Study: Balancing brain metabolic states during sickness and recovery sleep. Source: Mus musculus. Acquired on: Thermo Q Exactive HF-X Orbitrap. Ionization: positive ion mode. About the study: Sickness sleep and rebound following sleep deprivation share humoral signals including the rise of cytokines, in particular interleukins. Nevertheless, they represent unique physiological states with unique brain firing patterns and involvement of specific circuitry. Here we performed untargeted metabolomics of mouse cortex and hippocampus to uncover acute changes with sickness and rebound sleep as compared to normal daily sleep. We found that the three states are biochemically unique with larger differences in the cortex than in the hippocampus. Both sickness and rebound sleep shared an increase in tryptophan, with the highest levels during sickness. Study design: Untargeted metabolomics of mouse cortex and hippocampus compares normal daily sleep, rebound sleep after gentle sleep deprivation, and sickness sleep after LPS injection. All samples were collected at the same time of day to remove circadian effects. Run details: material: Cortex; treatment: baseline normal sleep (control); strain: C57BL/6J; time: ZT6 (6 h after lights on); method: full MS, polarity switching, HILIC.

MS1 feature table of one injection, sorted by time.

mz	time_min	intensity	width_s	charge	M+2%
453.0833	10.50	3.0e5	9	-	-
346.1254	10.52	3.3e5	8	-	-
508.0023	10.54	2.5e6	8	1	-
427.0945	10.54	1.6e6	8	1	-
442.0418	10.54	7.2e5	9	-	-
422.0352	10.54	4.3e5	15	-	-
522.0081	10.54	4.0e5	10	-	-
365.0618	10.54	4.0e5	8	-	-
302.0591	10.54	3.0e5	8	-	-
386.0465	10.56	2.7e6	9	1	-
727.1220	10.56	2.0e6	7	1	-
540.0284	10.56	1.3e6	10	1	-
402.0205	10.56	4.2e5	9	-	-
581.9850	10.56	3.8e5	9	-	-
91.0147	10.56	3.0e5	9	-	-
538.0826	10.58	4.0e5	8	-	-
562.0103	10.60	4.5e5	11	-	-
132.1018	10.62	2.4e6	32	-	-
147.0763	10.62	1.9e6	14	-	-
234.0768	10.62	5.2e5	37	-	-
120.1018	10.62	3.6e5	12	-	-
243.0738	10.66	1.2e6	9	-	-
372.5444	10.66	4.6e5	8	-	-
242.6417	10.67	1.1e6	10	-	-
744.0817	10.67	7.3e5	8	1	-
207.0051	10.67	4.7e5	8	-	-
299.0845	10.67	2.7e5	7	-	-
283.0185	10.69	2.2e6	7	1	-
98.9841	10.69	2.0e6	10	-	-
225.0157	10.69	1.0e6	8	-	-
127.0389	10.69	9.5e5	8	-	-
339.0138	10.69	3.7e5	8	-	-
298.9924	10.69	3.2e5	6	-	-
260.0763	10.69	2.7e5	7	-	-
278.0632	10.71	2.6e6	7	1	-
521.0660	10.71	7.1e5	6	-	-
458.9821	10.71	3.9e5	7	-	-
375.1140	10.71	3.5e5	7	-	-
205.1181	10.71	2.9e5	8	-	-
327.0793	10.73	5.7e6	5	1	-
343.0533	10.73	1.3e6	5	-	-
205.0025	10.73	5.5e5	7	-	-
236.9377	10.73	3.4e5	12	-	-
253.9642	10.73	2.8e5	11	-	-
84.0443	10.75	4.1e6	5	1	-
408.1606	10.75	2.4e6	5	1	-
437.0002	10.75	1.7e6	8	1	-
263.0870	10.75	1.5e6	7	-	-
394.8908	10.75	6.2e5	5	-	-
254.9482	10.75	4.8e5	14	-	-
271.9746	10.75	2.9e5	11	-	-
124.0869	10.77	2.9e6	45	-	-
287.0869	10.77	1.9e6	7	-	-
552.8439	10.77	1.7e6	4	-	-
102.0549	10.77	1.3e6	8	-	-
657.0249	10.77	7.1e5	4	-	-
76.2730	10.77	6.9e5	7	-	-
158.0447	10.77	5.2e5	15	-	-
76.2736	10.77	5.1e5	6	-	-
212.0697	10.77	5.1e5	51	-	-
136.0392	10.77	3.8e5	8	-	-
269.0763	10.77	3.5e5	7	-	-
241.0815	10.79	6.2e5	7	-	-
245.0764	10.81	3.5e5	6	-	-
194.0017	10.82	3.3e6	12	1	-
352.9446	10.82	3.0e6	11	-	-
257.9773	10.82	2.3e6	28	-	-
193.9876	10.82	5.7e5	20	-	-
572.8149	10.82	5.1e5	16	-	-
259.9750	10.82	4.3e5	20	-	-
239.1057	10.82	3.3e5	7	-	-
238.9578	10.82	3.0e5	21	-	-
194.0184	10.84	3.1e6	6	-	-
95.9965	10.84	2.2e6	20	-	-
392.9144	10.84	1.9e6	12	-	-
194.0044	10.84	1.3e6	13	-	-
194.9946	10.84	1.3e6	16	-	-
545.9249	10.84	1.1e6	13	-	-
315.9413	10.84	9.3e5	14	-	-
902.7940	10.84	8.9e5	7	-	-
584.8179	10.84	8.5e5	8	-	-
621.4428	10.84	5.9e5	18	-	-
882.8297	10.84	5.2e5	22	-	-
195.0877	10.84	5.0e5	331	-	-
95.9952	10.84	4.7e5	13	-	-
408.8542	10.84	4.1e5	9	-	-
151.1116	10.84	3.2e5	91	-	-
105.0334	10.84	2.9e5	13	-	-
550.8678	10.86	4.8e6	12	1	-
88.2330	10.86	4.6e6	12	-	-
415.9304	10.86	3.2e6	10	1	16
726.8310	10.86	2.1e6	10	1	-
132.2228	10.86	7.9e5	12	-	-
409.8519	10.86	6.1e5	11	-	-
585.8158	10.86	5.8e5	10	-	-
78.3165	10.86	4.6e5	11	-	-
709.9324	10.86	4.3e5	8	-	-
78.3171	10.86	3.7e5	7	-	-
414.8483	10.86	3.5e5	9	-	-
172.0966	10.86	3.3e5	82	-	-
709.7892	10.86	3.2e5	8	-	-
113.0230	10.86	2.7e5	7	-	-
284.2944	10.86	2.7e5	10	-	-
195.0010	10.88	4.6e6	19	-	-
374.9040	10.88	3.8e6	14	1	17
239.9668	10.88	2.4e6	20	-	-
721.8886	10.88	7.8e5	12	-	-
314.9436	10.88	7.0e5	14	-	-
132.2243	10.88	6.6e5	10	-	-
371.9650	10.88	4.7e5	12	-	-
450.8784	10.88	4.5e5	14	-	-
897.8519	10.88	4.3e5	12	-	-
291.0818	10.88	3.5e5	10	-	-
352.9903	10.90	2.4e6	14	-	-
176.9782	10.90	2.0e6	9	-	-
140.0106	10.90	1.6e6	12	-	-
176.9576	10.90	1.3e6	13	-	-
176.9875	10.90	1.1e6	13	-	-
352.9547	10.90	9.0e5	8	-	-
176.2886	10.90	6.3e5	12	-	-
352.9584	10.90	5.3e5	13	-	-
354.8707	10.90	4.1e5	13	-	-
351.0143	10.90	3.2e5	13	-	-
193.2142	10.90	3.2e5	14	-	-
352.9862	10.92	3.1e6	13	-	-
176.9646	10.92	3.1e6	13	-	-
194.0197	10.92	2.7e6	18	-	-
552.8560	10.92	2.2e6	14	-	-
194.9816	10.92	1.9e6	19	-	-
176.9795	10.92	1.1e6	14	-	-
97.0048	10.92	7.5e5	18	-	-
338.3412	10.92	6.8e5	162	-	-
140.9496	10.92	5.8e5	14	-	-
74.0599	10.92	4.7e5	118	-	-
258.9781	10.92	4.3e5	14	-	-
410.9456	10.92	3.2e5	23	-	-
194.7856	10.92	3.2e5	7	-	-
376.8927	10.94	2.6e6	23	-	-
193.9768	10.94	2.5e6	9	-	-
613.1584	10.94	1.1e6	8	-	-
393.9194	10.94	1.0e6	14	-	-
728.8203	10.94	7.2e5	11	-	-
308.0807	10.94	7.1e5	7	-	-
220.0019	10.94	6.0e5	18	-	-
621.5676	10.94	5.3e5	17	-	-
78.9939	10.94	5.2e5	16	-	-
194.0125	10.94	5.0e5	13	-	-
352.9730	10.94	4.9e5	12	-	-
538.1619	10.94	3.6e5	14	-	-
710.0756	10.97	9.7e5	7	-	-
594.8249	10.97	3.2e5	13	-	-
164.0667	10.97	3.0e5	27	-	-
352.9245	11.01	2.4e6	4	-	-
355.2839	11.01	3.9e5	18	-	-
217.9716	11.01	2.8e5	21	-	-
120.0654	11.01	2.8e5	39	-	-
177.6575	11.03	7.0e5	18	-	-
176.2887	11.03	6.0e5	7	-	-
194.7858	11.03	3.1e5	7	-	-
109.0760	11.05	6.3e5	16	-	-
176.9291	11.05	5.0e5	23	-	-
621.1927	11.05	4.8e5	14	-	-
309.0940	11.05	4.3e5	23	-	-
621.3173	11.07	5.5e5	8	-	-
123.0402	11.07	5.4e5	306	-	-
213.0943	11.07	4.6e5	8	-	-
212.0889	11.07	4.4e5	12	-	-
260.1965	11.08	2.3e6	9	1	-
126.1025	11.08	2.0e6	12	-	-
263.0870	11.08	8.6e5	9	-	-
157.1222	11.08	5.6e5	250	-	-
193.9831	11.08	4.0e5	12	-	-
245.0766	11.08	3.3e5	6	-	-
352.9093	11.08	2.6e5	6	-	-
104.0705	11.10	5.6e6	7	1	-
98.9839	11.10	4.5e6	7	-	-
352.8842	11.10	6.6e5	31	-	-
714.4733	11.10	3.8e5	11	-	-
176.9360	11.10	3.6e5	25	-	-
710.2201	11.12	6.7e5	10	-	-
249.0715	11.12	3.3e5	8	-	-
153.0909	11.12	3.1e5	11	-	-
98.9841	11.14	4.5e6	13	-	-
176.9533	11.14	2.6e6	4	-	-
207.1239	11.14	4.1e5	19	-	-
171.1491	11.14	3.2e5	17	-	-
101.0709	11.16	3.2e5	12	-	-
348.0697	11.16	3.2e5	19	-	-
104.0705	11.20	5.5e6	9	-	-
188.1154	11.20	1.0e6	9	-	-
212.0886	11.20	5.6e5	11	-	-
205.1544	11.21	8.5e5	10	-	-
74.0963	11.21	8.0e5	33	-	-
375.2233	11.21	2.8e5	6	-	-
714.7248	11.23	3.9e5	16	-	-
176.9914	11.25	1.9e6	9	-	-
176.9813	11.25	7.4e5	8	-	-
176.9668	11.27	3.1e6	29	-	-
352.9245	11.27	1.1e6	12	-	-
212.1195	11.27	4.9e5	41	-	-
